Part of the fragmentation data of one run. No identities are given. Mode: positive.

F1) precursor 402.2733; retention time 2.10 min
{"masses": [134.088, 173.085, 207.125, 212.086, 225.096, 230.125, 270.251, 297.202, 300.987, 338.215, 357.218, 387.207, 395.175, 402.278], "heights": [2756, 2242, 2206, 2500, 2756, 2610, 2500, 3308, 2206, 3125, 9999, 2793, 2793, 3530]}

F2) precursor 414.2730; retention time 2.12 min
{"masses": [138.097, 162.045, 176.132, 202.142, 205.074, 220.151, 221.156, 228.119, 281.099, 308.201, 370.120, 374.186, 412.256, 414.269], "heights": [854, 543, 913, 470, 516, 1681, 695, 516, 582, 576, 476, 582, 516, 9999]}

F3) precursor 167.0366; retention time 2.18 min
{"masses": [79.051, 84.961, 123.035, 124.049, 125.993, 149.116, 167.034], "heights": [1566, 922, 859, 1288, 922, 871, 9999]}

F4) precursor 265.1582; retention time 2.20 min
{"masses": [120.081, 166.092, 197.004, 214.966, 217.156, 219.147, 246.136, 247.113, 263.153], "heights": [3735, 9999, 3352, 4394, 3845, 4011, 4504, 5053, 3132]}

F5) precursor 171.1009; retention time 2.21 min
{"masses": [111.045, 122.969, 131.073, 133.957, 171.102], "heights": [2090, 925, 3044, 3073, 9999]}

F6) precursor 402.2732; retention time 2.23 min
{"masses": [177.110, 189.087, 189.118, 199.066, 249.153, 343.220, 351.125, 357.158, 357.215, 358.212, 359.196, 384.215, 386.389, 402.271], "heights": [1658, 791, 563, 723, 692, 631, 616, 601, 9999, 1262, 684, 669, 586, 6137]}

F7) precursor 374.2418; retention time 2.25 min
{"masses": [89.062, 101.059, 133.088, 145.086, 161.078, 177.114, 195.117, 283.174, 327.200, 328.203, 357.212, 358.213, 372.260, 374.237], "heights": [1289, 901, 1766, 411, 415, 674, 376, 415, 3086, 1097, 9999, 2671, 5644, 462]}

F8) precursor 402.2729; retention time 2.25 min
{"masses": [89.070, 133.084, 134.087, 145.089, 158.917, 187.106, 313.189, 329.287, 357.208, 365.234, 367.191, 384.208, 384.962, 402.271], "heights": [2237, 2145, 1748, 3100, 1794, 1958, 2588, 2517, 9999, 2331, 1632, 2588, 1701, 4079]}

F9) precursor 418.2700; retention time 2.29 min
{"masses": [101.061, 133.090, 145.088, 146.093, 173.123, 177.112, 274.123, 376.191, 381.238, 399.240, 401.239, 401.308, 402.240, 418.265], "heights": [1227, 586, 1268, 488, 431, 709, 498, 395, 401, 580, 9999, 416, 1454, 1623]}

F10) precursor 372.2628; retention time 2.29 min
{"masses": [133.085, 171.113, 182.099, 239.150, 309.187, 326.217, 327.203, 328.201, 329.207, 354.214, 355.158, 357.212, 370.241, 372.258], "heights": [1106, 370, 469, 615, 386, 595, 7875, 1716, 370, 631, 396, 2910, 443, 9999]}

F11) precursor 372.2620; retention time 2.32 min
{"masses": [89.060, 133.089, 134.092, 177.112, 221.131, 309.196, 327.201, 328.207, 329.203, 354.212, 355.215, 357.215, 372.260], "heights": [381, 310, 328, 526, 237, 249, 7782, 937, 267, 355, 375, 778, 9999]}

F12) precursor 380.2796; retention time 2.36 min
{"masses": [120.085, 142.087, 187.148, 205.155, 206.159, 317.214, 321.119, 335.173, 335.217, 336.162, 339.974, 346.184, 360.197, 378.184], "heights": [1448, 1515, 6371, 3073, 1826, 1515, 1313, 1693, 9999, 2093, 2339, 1402, 2627, 1402]}

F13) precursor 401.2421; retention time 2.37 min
{"masses": [133.086, 145.086, 177.107, 189.113, 190.117, 195.100, 313.183, 329.684, 354.213, 367.196, 371.240, 371.265, 382.960, 401.238], "heights": [4904, 894, 995, 940, 717, 802, 1172, 871, 2290, 1272, 917, 771, 1326, 9999]}

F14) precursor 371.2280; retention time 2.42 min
{"masses": [86.097, 89.062, 100.114, 133.048, 133.084, 177.113, 221.139, 234.879, 245.086, 327.096, 327.192, 355.210, 362.379, 371.226], "heights": [263, 1074, 359, 336, 1283, 2252, 478, 288, 257, 263, 291, 280, 249, 9999]}

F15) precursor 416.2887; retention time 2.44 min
{"masses": [133.087, 156.001, 164.095, 177.112, 193.132, 210.135, 210.186, 221.145, 371.227, 372.227, 398.241, 399.252, 401.235, 416.286], "heights": [1235, 229, 225, 567, 1055, 3628, 225, 303, 5229, 388, 838, 214, 1816, 9999]}

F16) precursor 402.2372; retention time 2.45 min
{"masses": [89.061, 103.041, 133.084, 177.110, 191.094, 210.144, 221.162, 235.116, 328.118, 339.204, 367.204, 385.206, 386.211, 402.234], "heights": [637, 1099, 1326, 1068, 614, 682, 742, 1379, 674, 1477, 1758, 9999, 1932, 5576]}

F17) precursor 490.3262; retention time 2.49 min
{"masses": [133.087, 177.113, 205.125, 248.145, 292.170, 442.258, 443.265, 444.259, 445.262, 447.257, 447.300, 472.270, 487.875, 490.323], "heights": [640, 807, 623, 674, 1211, 2248, 1205, 669, 4624, 732, 611, 963, 790, 9999]}

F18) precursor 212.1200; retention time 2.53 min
{"masses": [86.097, 119.060, 123.135, 149.941, 195.089, 212.119], "heights": [583, 133, 312, 421, 733, 9999]}

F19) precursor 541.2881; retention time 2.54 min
{"masses": [81.033, 95.083, 207.120, 235.088, 273.125, 277.093, 370.236, 371.168, 431.236, 447.939, 459.284, 460.244, 511.692, 537.482], "heights": [7311, 9350, 9815, 8150, 7960, 7593, 8333, 6852, 8150, 7127, 8793, 7501, 9258, 9999]}

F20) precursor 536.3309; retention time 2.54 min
{"masses": [83.055, 131.073, 133.082, 143.124, 170.088, 280.134, 359.234, 477.248, 479.267, 489.283, 518.258, 519.298, 520.311, 534.347], "heights": [1926, 1848, 1673, 2120, 1673, 1595, 2470, 1867, 2120, 4921, 1867, 5331, 2179, 9999]}

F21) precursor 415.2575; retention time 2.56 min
{"masses": [89.067, 117.090, 127.087, 133.086, 134.089, 175.107, 177.111, 183.154, 210.111, 221.138, 228.117, 328.205, 399.235, 415.255], "heights": [972, 493, 532, 1691, 590, 501, 4253, 462, 1376, 1052, 950, 559, 479, 9999]}

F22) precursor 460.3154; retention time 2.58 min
{"masses": [133.087, 136.071, 159.078, 177.114, 221.136, 264.167, 355.111, 415.251, 416.262, 417.260, 442.271, 443.212, 458.276, 460.311], "heights": [564, 113, 124, 441, 225, 122, 109, 2929, 1111, 116, 351, 137, 142, 9999]}

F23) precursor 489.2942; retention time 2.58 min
{"masses": [101.057, 133.088, 160.098, 178.114, 189.116, 204.124, 248.147, 292.180, 318.172, 357.218, 401.237, 442.270, 486.289, 489.293], "heights": [635, 2330, 1069, 580, 1477, 575, 570, 1372, 575, 565, 696, 1049, 1846, 9999]}

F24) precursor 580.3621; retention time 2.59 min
{"masses": [127.096, 133.083, 173.126, 192.147, 226.111, 239.151, 247.139, 319.064, 563.330, 564.343, 565.340, 570.303, 572.612, 578.279], "heights": [1175, 1712, 1033, 1074, 952, 1266, 1428, 932, 9999, 1925, 1196, 993, 1155, 1398]}

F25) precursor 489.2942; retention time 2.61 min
{"masses": [89.062, 133.087, 177.113, 195.125, 204.127, 248.152, 292.180, 337.199, 381.227, 425.274, 442.260, 486.295, 487.296, 489.291], "heights": [1900, 3454, 1402, 1769, 1950, 3088, 1849, 2378, 1290, 1586, 3039, 9950, 4216, 9999]}

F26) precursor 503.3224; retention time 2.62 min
{"masses": [204.121, 228.120, 248.150, 292.176, 293.187, 336.201, 380.225, 424.254, 458.294, 468.280, 486.291, 487.294, 488.290, 489.293], "heights": [1755, 485, 2024, 2275, 599, 2754, 954, 837, 1144, 395, 9999, 2422, 785, 2654]}

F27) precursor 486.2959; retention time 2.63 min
{"masses": [133.087, 204.127, 248.151, 249.148, 292.172, 293.179, 308.201, 336.202, 372.161, 380.223, 402.741, 424.248, 458.296, 486.292], "heights": [1538, 1609, 4367, 1088, 3193, 1010, 1025, 3542, 854, 1135, 925, 870, 956, 9999]}

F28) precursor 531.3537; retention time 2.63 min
{"masses": [159.097, 169.088, 176.128, 205.133, 248.148, 292.176, 336.198, 458.308, 486.288, 487.293, 488.299, 489.290, 516.308, 517.145], "heights": [743, 700, 721, 1019, 5522, 1754, 1669, 1258, 9999, 3259, 721, 1195, 2680, 863]}

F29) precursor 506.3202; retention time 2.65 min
{"masses": [116.071, 177.117, 299.175, 365.170, 393.668, 455.273, 459.218, 486.261, 486.306, 487.237, 489.288, 490.274, 504.310, 506.325], "heights": [989, 1373, 978, 966, 1175, 1152, 1199, 978, 1094, 1071, 9999, 1012, 1257, 1991]}

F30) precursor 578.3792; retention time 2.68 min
{"masses": [221.142, 248.154, 292.173, 308.215, 336.199, 357.221, 364.215, 380.233, 530.323, 531.321, 533.316, 534.317, 576.041, 578.376], "heights": [825, 1113, 766, 982, 858, 746, 773, 1421, 4780, 1892, 2397, 668, 707, 9999]}

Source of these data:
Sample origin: Homo sapiens
Acquired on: maXis
Preparation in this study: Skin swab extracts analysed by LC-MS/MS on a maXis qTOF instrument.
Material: skin swab extract
Dataset: skin swabs
Accession: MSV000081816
